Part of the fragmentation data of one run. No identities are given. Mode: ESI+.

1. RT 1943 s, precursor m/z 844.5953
826.665/100|785.531/88|659.705/37|784.826/15|183.996/11|808.562/8|827.727/7|786.631/6|812.557/5|757.531/5|816.080/4|829.982/4|661.793/4|756.763/4|703.399/3|646.627/3|560.089/3|490.489/3|413.105/3|783.561/3|802.550/2|578.968/2

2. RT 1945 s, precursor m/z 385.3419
367.360/100|324.352/26|325.216/8|349.409/8|273.252/6|344.256/6|329.191/5|259.231/5|219.209/4|159.172/4|241.202/4|233.212/4|323.342/4|311.272/4|357.355/4|350.237/4|247.136/4|193.213/3|327.203/3|343.199/3|313.175/3|275.261/3

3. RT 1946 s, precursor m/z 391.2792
261.071/100|279.136/65|113.089/45|148.985/43|167.067/10|373.384/5|233.107/5|289.261/3

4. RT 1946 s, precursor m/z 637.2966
581.233/100|525.171/40|393.080/16|637.295/16|330.241/9|329.237/8|337.018/7|469.110/5|184.070/2

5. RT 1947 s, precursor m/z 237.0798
195.033/100|116.966/80|134.977/10|237.080/7|152.987/3

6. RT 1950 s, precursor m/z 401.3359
383.305/100|365.298/45|341.200/18|384.166/15|312.341/14|219.102/11|257.115/10|342.281/10|271.175/9|243.179/8|360.243/8|175.092/8|190.992/8|343.154/6|275.235/6|159.152/6|193.055/5|228.915/5|355.374/5|247.204/5|311.366/4|239.100/4

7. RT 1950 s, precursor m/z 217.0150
217.015/100|155.068/15|177.006/13|173.078/8|138.991/6|114.090/5|111.042/5|157.094/3|187.001/3|175.982/2|158.945/2|147.114/2|199.094/1|115.049/1|161.130/1|120.980/1|158.009/1|98.974/1|129.052/1|174.969/1|189.087/1|158.996/1

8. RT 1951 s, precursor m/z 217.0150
157.109/100|199.123/36|155.105/20|173.160/17|175.969/14|128.967/11|158.019/8|189.203/7|143.104/7|175.117/6|200.108/5|172.124/4|115.036/4|171.095/3|109.127/3|133.093/2|183.103/2

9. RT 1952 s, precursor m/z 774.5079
774.508/100|184.054/66|756.544/46|731.538/17|757.800/16|633.732/13|498.243/8|716.470/8|534.406/7|688.697/5|712.521/5|715.665/5|531.451/5|508.548/5|400.122/5|582.199/4|433.891/4|676.549/4|568.256/4|594.519/3|714.433/3|636.700/3

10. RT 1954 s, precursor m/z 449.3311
431.262/100|389.084/36|432.323/35|242.997/33|405.303/19|408.140/14|393.085/13|385.300/12|403.384/12|433.270/12|346.174/11|307.181/9|313.179/9|413.271/9|291.241/9|407.158/8|351.312/8|435.103/8|281.146/8|371.274/8|381.039/7|419.070/7

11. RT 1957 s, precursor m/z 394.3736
112.074/100|312.249/88|362.312/44|200.199/28|218.024/23|164.103/23|364.014/21|291.884/18|179.826/18|353.301/18|135.115/17|249.011/17|370.400/17|373.760/17|109.100/17

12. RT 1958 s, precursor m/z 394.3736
377.334/100|376.279/78|334.221/40|362.305/21|358.138/13|385.852/12|263.149/11|351.234/11|337.261/10|359.308/10|336.281/10|281.282/10|350.019/9|335.254/8|262.161/7|353.383/7|282.293/6|209.134/6|264.131/6|292.114/6|302.209/5|323.095/5

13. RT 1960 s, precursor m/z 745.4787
219.171/100|184.070/48|193.098/14|117.068/10|163.109/9|185.074/4|745.472/2

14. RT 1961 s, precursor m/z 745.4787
219.074/100|728.441/30|672.325/15|727.735/8|203.096/5|183.976/5|560.181/3|503.300/3

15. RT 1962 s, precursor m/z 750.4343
750.434/100|314.106/20|532.269/20|370.168/8|219.171/6|184.070/5|152.004/4|241.153/2|588.332/2|185.091/1|185.074/1

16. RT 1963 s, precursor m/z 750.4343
532.297/100|314.071/38|370.143/11|588.375/9|533.344/8|183.989/2|185.075/2

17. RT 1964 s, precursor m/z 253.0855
168.981/100|229.920/98|108.925/74|116.966/45|195.033/37|132.961/29|239.915/23|192.999/17|150.954/16|126.935/14|109.100/11|138.990/10|95.084/10|235.201/9|123.115/8|211.908/7|211.026/7|135.115/6|235.141/6|235.161/6|227.922/6|197.114/5

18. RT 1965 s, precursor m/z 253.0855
194.971/100|235.103/74|210.958/66|193.036/34|217.189/13|168.980/10|177.134/9|209.112/4|236.275/4|111.105/4|163.090/3|207.185/3|181.109/3|147.178/2|175.030/2|221.203/2|135.126/2

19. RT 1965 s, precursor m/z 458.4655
458.464/100|366.404/46|212.234/23|91.053/9|339.321/6

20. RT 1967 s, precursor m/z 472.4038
455.389/100|454.332/91|412.284/30|387.233/27|437.295/16|413.437/14|294.348/13|450.450/12|347.399/12|329.283/12|384.242/11|352.179/10|388.191/9|428.301/9|417.272/8|227.091/8|250.035/8|409.106/8|414.286/8|298.185/7|427.444/7|401.337/7

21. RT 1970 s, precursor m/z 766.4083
749.587/100|707.503/62|748.520/40|548.351/23|681.251/21|747.773/21|668.587/18|722.342/16|708.863/14|705.550/14|625.516/13|720.794/11|706.365/11|496.414/10|184.016/9|377.349/8|397.425/8|469.414/7|740.110/7|661.406/7|619.426/7|482.089/7

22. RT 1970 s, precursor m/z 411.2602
231.074/100|355.198/69|175.013/53|217.015/29|411.261/12|329.237/7|125.131/6|327.073/6|369.119/5|287.137/3

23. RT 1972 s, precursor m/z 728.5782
133.084/100|177.109/26|184.070/19|117.089/11|97.100/9|339.284/6|111.115/5|203.140/4|131.068/3|219.172/3|113.131/3|221.135/3|163.110/3|135.100/3|346.172/3|146.980/2|125.130/2|337.268/2

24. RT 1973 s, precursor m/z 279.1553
149.021/100|201.042/15|109.100/11|95.084/10|121.099/7|219.052/6|123.115/5|243.208/5|97.100/5|177.162/4|261.161/4|135.115/4|250.057/3|93.069/3

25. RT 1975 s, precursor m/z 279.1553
167.021/100|243.204/9|247.095/7|261.308/7|148.991/6|219.237/5|244.083/4|131.042/4|137.122/3|177.206/3|220.126/2

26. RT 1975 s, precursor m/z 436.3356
436.341/100|98.983/39|149.021/14|184.071/7|124.998/7|210.946/6|212.942/5|418.365/2|252.934/2|209.135/2

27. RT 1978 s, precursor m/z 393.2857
149.021/100|150.024/86|151.026/37|168.034/5|337.017/4|167.031/3|169.036/3|330.670/3|203.911/2|170.033/2|288.739/2|191.788/2

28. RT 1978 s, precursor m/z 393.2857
281.172/100|280.080/68|148.959/56|149.967/47|150.957/35|113.072/29|263.120/19|279.094/18|114.083/17|262.125/15|168.023/14|167.077/12|168.996/12|71.086/9|375.375/8|261.094/8|115.145/5|337.199/3|376.216/3|154.997/2|333.240/2

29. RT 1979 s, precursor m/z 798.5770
591.596/100|780.542/37|739.531/29|711.599/25|184.108/14|207.975/13|713.644/12|779.613/9|740.571/7|608.381/7|513.404/5|613.599/5|643.443/5|736.290/5|570.276/5|755.772/5|530.230/4|742.217/4|502.259/4|605.504/4|781.468/4|659.384/4

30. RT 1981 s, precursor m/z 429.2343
98.983/100|208.950/50|359.023/13|341.013/9|318.917/9|370.957/6|371.953/4|149.043/4|361.956/4

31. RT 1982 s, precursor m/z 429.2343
318.881/100|341.012/15|411.388/9|208.988/9|371.016/7|402.036/4|410.709/3|401.383/2

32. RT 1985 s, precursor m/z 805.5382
414.271/100|413.271/65|415.267/64|788.662/61|620.645/28|662.403/20|787.682/20|661.611/6|720.538/6|773.759/5|769.697/4|606.581/4|602.689/4|184.076/3|498.947/3|744.882/3|775.136/3|461.424/3|663.777/3|770.604/3|537.439/2|618.553/2

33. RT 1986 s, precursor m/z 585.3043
194.971/100|567.548/28|413.204/25|568.479/11|501.339/6|541.235/6|525.292/5|549.546/5|527.315/4|523.378/4|371.185/4|454.398/3|266.240/3|503.175/3|566.255/3|577.034/2|575.916/2|433.449/2|543.035/2|285.236/2|506.138/2|539.201/2

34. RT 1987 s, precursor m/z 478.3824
461.180/100|459.952/32|337.750/24|393.011/20|391.341/20|419.368/19|433.962/19|418.108/16|440.278/10|270.336/10|290.143/9|392.294/8|405.681/8|265.254/8|173.127/7|360.270/6|165.114/6|244.171/5|367.012/5|272.991/5|436.126/5|147.141/4

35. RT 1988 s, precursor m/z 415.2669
302.140/100|415.266/96|301.137/44|303.142/35|189.013/32|190.016/19|171.003/15|172.006/8|191.018/5

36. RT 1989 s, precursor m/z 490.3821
224.975/100|100.111/32|487.203/8|450.887/8|101.114/7|223.975/7|208.981/4|109.101/3|95.084/3|361.968/2|454.388/2

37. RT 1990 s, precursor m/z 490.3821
473.350/100|392.303/26|435.202/18|455.330/17|431.430/15|335.138/13|391.357/12|340.963/11|417.074/10|463.402/9|319.203/8|374.997/8|379.219/8|482.458/7|472.363/7|350.358/6|422.427/6|321.251/6|430.471/6|389.410/6|456.434/5|390.203/5

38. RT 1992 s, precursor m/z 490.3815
391.284/100|490.377/45|472.431/18|473.247/12|432.224/10|378.080/10|488.322/7|405.103/6|318.188/5|430.302/5|384.405/4|434.343/3|446.047/3|405.958/3|445.421/3|262.316/3|448.264/3|455.304/3|358.100/2|427.289/2|483.859/2|403.090/2

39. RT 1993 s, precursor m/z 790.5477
605.669/100|772.502/49|731.420/32|339.242/27|664.464/25|589.524/20|730.515/15|572.294/13|650.429/13|734.730/13|649.489/12|416.337/10|762.553/10|758.538/9|679.440/9|506.612/9|607.283/8|745.942/8|732.707/8|705.367/8|773.668/7|534.426/7

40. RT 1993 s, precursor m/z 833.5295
184.070/100|219.171/59|746.468/53|770.505/22|552.333/18|163.109/16|185.075/8|106.865/6|130.993/6|313.894/6|680.562/5|165.855/5|109.926/5|470.528/5|225.197/5|447.090/5|425.401/5|721.497/5|266.826/5|325.219/4|100.056/4

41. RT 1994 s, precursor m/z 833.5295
704.438/100|746.604/52|760.406/50|686.373/25|816.510/15|770.567/14|356.104/14|815.726/14|745.732/12|355.071/11|219.095/9|775.423/8|735.691/7|527.304/7|811.115/7|798.260/6|742.635/5|552.472/5|772.452/5|752.273/5|731.387/5|748.578/4

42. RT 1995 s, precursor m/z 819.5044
801.723/100|732.642/51|673.638/29|776.327/22|634.628/22|774.755/22|760.438/21|696.619/18|783.631/16|773.669/16|753.527/16|802.491/15|694.692/15|757.466/14|685.343/14|575.443/12|811.429/11|761.615/11|662.456/10|434.922/10|510.688/10|183.825/10

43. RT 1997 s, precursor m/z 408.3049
390.354/100|323.060/44|391.209/44|372.223/36|380.204/35|278.222/27|360.231/21|350.011/19|355.313/17|286.219/17|222.136/15|378.190/13|245.968/12|277.317/12|363.898/12|291.282/11|293.073/11|320.296/11|178.134/11|349.206/10|331.046/10|366.221/8

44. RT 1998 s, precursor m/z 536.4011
519.186/100|518.569/40|503.185/39|281.027/26|520.107/14|240.032/12|181.006/9|504.171/7|477.381/6|492.589/4|184.100/3|476.467/2|501.478/2|463.267/2|415.156/2

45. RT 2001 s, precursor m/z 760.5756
743.612/100|617.472/61|183.991/59|485.303/38|299.179/28|742.719/14|575.573/4|744.270/3|504.299/3|675.329/2|741.996/2|491.407/2

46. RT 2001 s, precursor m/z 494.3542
322.342/100|340.352/43|476.342/20|494.353/19|420.318/12|155.008/4

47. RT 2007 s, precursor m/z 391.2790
279.083/100|148.960/84|260.996/31|113.072/28|166.942/17|71.091/7

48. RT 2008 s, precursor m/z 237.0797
195.033/100|116.966/82|134.977/11|237.080/8|152.987/3

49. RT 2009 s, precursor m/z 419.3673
131.068/100|149.078/75|133.084/52|167.089/38|149.021/29|101.058/29|119.068/29|115.074/28|93.053/26|97.100/16|117.068/14|105.053/11|111.116/9|95.084/7|119.083/6|135.079/6|113.059/6|103.074/5|99.116/5|401.272/4|232.810/4|109.084/4

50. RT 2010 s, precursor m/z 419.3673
401.325/100|327.366/71|149.029/58|167.002/44|130.995/33|309.345/23|275.062/20|127.053/20|345.309/15|383.400/13|293.094/13|132.967/10|253.251/10|371.341/9|419.365/6|402.343/6|115.083/5|119.104/3|85.082/3|183.168/2

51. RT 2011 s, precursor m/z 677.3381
659.343/100|619.464/65|617.394/61|616.643/34|633.223/32|507.342/31|660.308/30|184.054/28|571.730/28|559.444/25|592.353/25|547.686/24|641.199/23|509.288/21|356.036/21|386.335/20|393.217/19|618.817/19|594.183/16|533.485/16|603.461/16|485.229/15

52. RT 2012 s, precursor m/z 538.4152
104.106/100|538.414/44|184.070/19|167.977/8|124.998/4|495.275/3

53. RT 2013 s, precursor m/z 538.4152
521.182/100|520.414/25|505.232/22|477.402/13|283.111/10|281.005/9|168.014/8|478.374/7|494.715/7|522.170/6|479.444/5|419.006/5|281.968/5|503.386/4|495.422/4|523.423/4|529.663/4|450.410/4|416.509/4|480.355/3|339.248/3|454.063/3

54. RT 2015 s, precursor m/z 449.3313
431.352/100|390.995/30|389.119/24|432.118/17|440.217/15|417.079/12|433.092/12|393.880/11|413.225/10|364.275/10|243.055/9|225.177/9|440.887/9|408.074/9|392.385/8|386.037/8|255.089/7|221.148/7|251.257/7|395.365/6|338.289/6|109.085/6

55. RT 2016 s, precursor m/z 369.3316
327.073/100|324.321/27|109.100/11|95.084/7|135.115/6|147.115/6|161.130/5|123.115/4|149.043/4|111.116/3|137.131/3|243.206/3|351.227/3|351.028/3|175.146/3|149.130/3|97.100/2|295.146/2|193.020/2

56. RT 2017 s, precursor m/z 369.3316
85.025/100|267.241/91|351.212/57|285.323/49|327.092/48|309.332/14|313.202/12|352.275/10|283.289/9|281.195/8|259.259/5|243.225/5|325.263/4|334.315/4|271.179/4|337.154/4|328.207/3|147.086/3|123.113/3|137.059/3|311.056/3|215.237/3

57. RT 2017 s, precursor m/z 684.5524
133.084/100|359.023/33|177.109/32|355.065/28|341.012/26|429.081/25|221.081/14|117.089/9|111.115/8|225.040/8|285.005/7|191.140/6|149.043/6|97.100/5|239.092/5|221.135/5|415.247/4|281.047/4|299.056/4|341.336/4|131.068/4|184.070/4

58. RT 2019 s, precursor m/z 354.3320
103.074/100|354.332/96|285.005/12|95.084/8|163.130/6|109.100/5|119.068/4|330.915/3|123.115/3|251.005/3|97.100/3|331.907/3|266.995/2

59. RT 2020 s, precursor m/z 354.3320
175.098/100|103.111/84|337.235/78|336.374/47|88.019/36|310.149/28|296.273/9|318.239/8|267.224/6|294.324/6|295.145/5|211.095/5|284.260/4|194.219/3|282.207/3|298.185/3|144.059/3|311.148/3|192.056/2|327.040/2|279.243/2|268.915/2

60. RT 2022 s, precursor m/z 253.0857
168.982/100|229.920/93|108.925/68|116.966/47|195.033/40|239.916/26|132.961/23|150.954/21|193.000/17|126.935/15|211.027/12|109.100/11|95.084/10|235.163/8|98.983/7|138.990/7|196.168/7|227.923/7|151.147/6|137.132/6|235.124/6|150.971/5

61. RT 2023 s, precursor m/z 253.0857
195.041/100|235.201/96|211.040/68|193.035/41|207.173/12|197.237/7|125.132/6|151.153/6|165.169/5|225.204/5|169.055/4|157.147/4|175.025/4|177.078/3|135.157/3|179.223/3|139.113/3|155.182/2|133.089/2|161.188/2|163.135/2

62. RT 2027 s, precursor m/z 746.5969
183.974/100|728.564/32|729.461/22|605.646/19|219.112/16|547.291/10|220.161/8|702.154/5|687.417/4|561.547/4|673.202/4|339.276/4|690.570/3|520.448/3|184.816/3|703.396/3|624.366/3|662.951/2|661.280/2

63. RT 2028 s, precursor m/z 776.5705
758.628/100|591.562/44|184.061/31|740.609/5|658.271/5|691.601/4|588.645/4|442.287/4|759.289/3|718.770/3|474.223/3|609.568/3|699.662/3|575.331/3|733.644/3|703.583/3|716.438/3|633.473/3|587.679/3|635.837/3|584.174/2|568.584/2

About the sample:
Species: Homo sapiens
MS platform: LTQ Orbitrap Velos
Extract: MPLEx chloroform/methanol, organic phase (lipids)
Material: cultured lung cells, lipid extract
Time: 48 h
Method: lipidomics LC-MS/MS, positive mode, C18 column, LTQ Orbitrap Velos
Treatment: pandemic H1N1 influenza virus (Cal04)
Strain: Calu-3
Title: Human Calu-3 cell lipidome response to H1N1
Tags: omics, lipidomics, H7N9
